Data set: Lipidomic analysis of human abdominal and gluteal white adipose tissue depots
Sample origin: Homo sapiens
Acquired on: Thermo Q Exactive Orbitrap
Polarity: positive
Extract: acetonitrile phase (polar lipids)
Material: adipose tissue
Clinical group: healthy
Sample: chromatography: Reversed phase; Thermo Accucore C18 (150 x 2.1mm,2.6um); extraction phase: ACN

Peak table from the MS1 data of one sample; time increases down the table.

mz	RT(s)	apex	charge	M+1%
890.783	1936	1.3e5	1	67
268.212	1936	1.1e5	-	-
643.836	1936	7.4e4	-	-
371.885	1936	7.0e4	-	-
532.900	1936	6.8e4	-	-
298.246	1936	6.2e4	-	-
354.895	1939	3.9e5	-	-
614.820	1939	3.5e5	-	-
336.129	1939	3.4e5	-	-
886.770	1939	1.5e5	-	-
330.009	1939	1.4e5	-	-
556.944	1939	1.1e5	-	-
363.311	1939	1.1e5	-	-
319.225	1939	7.3e4	-	-
409.272	1939	6.1e4	-	-
341.233	1939	5.8e4	-	-
422.883	1942	5.4e5	-	-
750.795	1942	2.5e5	-	-
391.108	1942	1.8e5	-	-
430.244	1942	1.8e5	-	-
311.257	1942	1.2e5	-	-
742.763	1942	9.0e4	-	-
314.278	1942	8.5e4	-	-
352.985	1942	7.4e4	-	-
585.478	1942	7.2e4	-	-
353.231	1942	7.1e4	-	-
490.871	1944	3.9e5	-	-
349.061	1947	2.7e5	-	-
777.814	1947	1.5e5	-	-
363.172	1947	8.0e4	-	-
670.564	1947	6.1e4	-	-
559.518	1947	5.9e4	-	-
641.839	1949	2.0e5	-	-
845.801	1949	1.4e5	-	-
479.263	1949	1.2e5	-	-
981.776	1949	8.5e4	-	-
385.179	1949	5.9e4	-	-
379.917	1952	4.4e5	-	-
332.332	1952	3.0e5	1	26
348.991	1952	2.1e5	-	-
421.889	1952	1.1e5	-	-
259.133	1955	5.2e5	-	-
583.880	1955	5.2e5	-	-
365.106	1955	4.7e5	-	-
896.798	1955	4.5e5	1	21
651.868	1955	4.5e5	-	-
299.111	1955	4.3e5	-	-
964.786	1955	4.2e5	-	-
719.855	1955	4.0e5	-	-
787.843	1955	3.4e5	-	-
1032.773	1955	3.1e5	-	-
343.296	1955	2.9e5	-	-
762.821	1955	2.8e5	-	-
340.358	1955	2.7e5	-	-
417.346	1955	2.5e5	-	-
697.851	1955	2.3e5	-	-
731.844	1955	2.0e5	-	-
311.930	1955	1.8e5	-	-
1168.748	1955	1.3e5	-	-
342.374	1955	1.2e5	-	-
651.336	1955	1.2e5	-	-
291.195	1955	8.6e4	-	-
303.158	1955	8.5e4	-	-
493.123	1955	7.9e4	-	-
362.227	1955	6.7e4	-	-
1076.797	1957	4.5e5	-	-
528.913	1957	4.5e5	-	-
596.900	1957	4.0e5	-	-
365.278	1957	3.6e5	-	-
833.825	1957	3.6e5	-	-
765.838	1957	3.5e5	-	-
474.941	1957	3.4e5	-	-
771.354	1957	3.4e5	-	-
610.916	1957	3.3e5	-	-
542.929	1957	3.2e5	-	-
678.904	1957	3.2e5	-	-
732.875	1957	3.2e5	-	-
873.336	1957	3.2e5	-	-
664.888	1957	3.1e5	-	-
855.830	1957	3.0e5	-	-
799.832	1957	3.0e5	-	-
392.938	1957	2.9e5	-	-
923.816	1957	2.7e5	-	-
1100.761	1957	2.4e5	-	-
901.813	1957	2.3e5	-	-
746.891	1957	2.1e5	-	-
406.953	1957	2.1e5	-	-
304.155	1957	2.1e5	-	-
284.332	1957	2.0e5	-	-
991.804	1957	2.0e5	-	-
935.808	1957	2.0e5	-	-
868.853	1957	1.9e5	-	-
261.111	1957	1.7e5	-	-
600.885	1957	1.5e5	-	-
294.241	1957	1.4e5	-	-
814.878	1957	1.3e5	-	-
779.346	1957	1.3e5	-	-
915.320	1957	1.3e5	-	-
457.278	1957	1.3e5	-	-
966.785	1957	1.1e5	-	-
315.179	1957	1.1e5	-	-
289.178	1957	9.9e4	-	-
623.305	1957	9.6e4	-	-
416.355	1957	8.8e4	-	-
613.561	1957	8.0e4	-	-
718.839	1960	5.2e5	-	-
786.826	1960	4.6e5	-	-
351.100	1960	3.8e5	-	-
854.814	1960	3.8e5	-	-
812.833	1960	3.1e5	2	55
922.802	1960	2.7e5	-	-
990.788	1960	2.7e5	-	-
846.827	1960	2.7e5	2	52
310.913	1960	2.6e5	-	-
255.978	1960	2.5e5	-	-
744.846	1960	2.4e5	-	-
841.817	1960	2.2e5	-	-
875.811	1960	2.1e5	-	-
800.863	1960	2.0e5	-	-
909.803	1960	1.9e5	-	-
773.829	1960	1.8e5	-	-
807.824	1960	1.8e5	-	-
1058.776	1960	1.8e5	1	87
1126.762	1960	1.8e5	-	-
257.148	1960	1.6e5	-	-
317.116	1960	1.5e5	-	-
739.836	1960	1.5e5	-	-
936.840	1960	1.4e5	-	-
459.941	1960	1.3e5	-	-
261.131	1960	1.2e5	-	-
271.189	1960	1.2e5	-	-
257.163	1960	9.0e4	-	-
331.210	1960	8.3e4	-	-
671.849	1960	8.2e4	-	-
271.153	1960	6.9e4	-	-
708.822	1963	5.0e5	-	-
272.945	1963	4.9e5	-	-
776.809	1963	4.5e5	-	-
844.796	1963	3.7e5	-	-
408.920	1963	3.1e5	-	-
340.932	1963	2.5e5	-	-
980.771	1963	2.3e5	-	-
399.179	1963	2.3e5	-	-
476.908	1963	2.2e5	-	-
257.137	1963	1.7e5	-	-
680.870	1963	1.5e5	-	-
588.821	1963	9.4e4	-	-
439.174	1963	8.4e4	-	-
656.808	1963	7.9e4	-	-
544.896	1966	2.0e5	1	22
748.858	1966	1.2e5	-	-
816.845	1966	1.1e5	-	-
884.834	1966	7.9e4	-	-
410.917	1966	3.8e4	-	-
612.883	1968	1.7e5	1	25
292.172	1968	1.0e5	-	-
314.098	1968	9.0e4	-	-
252.160	1968	8.8e4	-	-
782.767	1968	7.5e4	-	-
252.124	1968	5.3e4	-	-
918.741	1968	4.7e4	-	-
310.183	1968	4.4e4	-	-
510.816	1971	1.8e5	-	-
578.804	1971	1.5e5	-	-
550.853	1971	1.3e5	-	-
646.790	1971	1.1e5	-	-
714.779	1971	9.6e4	-	-
618.840	1971	9.4e4	-	-
686.827	1971	8.7e4	-	-
754.814	1971	7.4e4	-	-
822.801	1971	5.9e4	-	-
764.835	1971	5.2e4	-	-
682.232	1971	4.3e4	-	-
453.862	1971	3.3e4	-	-
398.894	1971	3.3e4	-	-
657.588	1971	2.5e4	-	-
374.840	1973	2.2e5	-	-
442.828	1973	2.0e5	-	-
414.877	1973	1.5e5	-	-
482.865	1973	1.4e5	-	-
254.139	1973	1.2e5	-	-
560.873	1973	1.0e5	-	-
628.861	1973	8.1e4	-	-
702.805	1973	6.7e4	-	-
516.773	1973	6.4e4	-	-
770.793	1973	5.2e4	-	-
664.621	1973	5.0e4	-	-
652.748	1973	4.8e4	-	-
682.433	1973	4.4e4	-	-
692.784	1973	4.2e4	-	-
601.218	1973	4.1e4	-	-
691.037	1973	4.0e4	-	-
586.208	1973	4.0e4	-	-
664.823	1973	3.8e4	-	-
673.627	1973	3.6e4	-	-
760.770	1973	3.6e4	-	-
638.406	1973	3.5e4	-	-
385.874	1973	3.4e4	-	-
717.454	1973	3.4e4	-	-
726.863	1973	3.0e4	-	-
